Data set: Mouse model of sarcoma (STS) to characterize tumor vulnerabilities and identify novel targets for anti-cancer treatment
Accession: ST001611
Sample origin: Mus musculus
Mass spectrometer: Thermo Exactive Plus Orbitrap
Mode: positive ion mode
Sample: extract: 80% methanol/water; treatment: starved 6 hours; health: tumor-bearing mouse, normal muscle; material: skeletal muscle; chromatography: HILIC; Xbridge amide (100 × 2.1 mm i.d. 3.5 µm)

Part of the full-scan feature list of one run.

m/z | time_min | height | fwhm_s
98.975 | 8.54 | 1.6e6 | 36
276.156 | 8.54 | 1.4e6 | 8
205.119 | 8.54 | 6.2e5 | 7
132.102 | 8.57 | 7.2e5 | 18
122.081 | 8.59 | 1.0e6 | 10
242.642 | 8.66 | 7.8e5 | 7
98.975 | 8.73 | 1.6e6 | 13
88.076 | 8.81 | 6.2e5 | 24
106.086 | 8.83 | 8.8e5 | 7
142.035 | 8.83 | 7.8e5 | 25
156.042 | 8.90 | 2.2e6 | 5
160.902 | 8.90 | 2.1e6 | 5
174.896 | 8.90 | 7.6e5 | 6
314.788 | 8.90 | 7.0e5 | 5
212.852 | 8.92 | 1.8e6 | 22
96.925 | 8.92 | 1.3e6 | 22
94.930 | 8.94 | 1.2e7 | 14
84.911 | 8.94 | 9.5e5 | 6
177.879 | 8.94 | 5.9e5 | 22
136.946 | 8.96 | 8.3e5 | 14
220.902 | 8.98 | 9.1e5 | 15
122.925 | 8.98 | 8.4e5 | 19
528.849 | 9.00 | 3.6e7 | 9
430.872 | 9.00 | 2.3e7 | 10
666.761 | 9.00 | 4.4e6 | 13
568.784 | 9.00 | 3.0e6 | 14
630.823 | 9.00 | 3.0e6 | 7
318.879 | 9.00 | 2.5e6 | 13
486.838 | 9.00 | 1.7e6 | 14
414.898 | 9.00 | 1.3e6 | 14
612.810 | 9.00 | 1.3e6 | 8
514.833 | 9.00 | 1.1e6 | 9
84.911 | 9.00 | 1.1e6 | 10
610.851 | 9.00 | 9.4e5 | 9
530.829 | 9.00 | 9.1e5 | 14
768.737 | 9.00 | 5.9e5 | 8
684.787 | 9.00 | 5.7e5 | 9
332.894 | 9.02 | 1.3e8 | 13
234.917 | 9.02 | 9.3e7 | 14
626.826 | 9.02 | 3.1e7 | 9
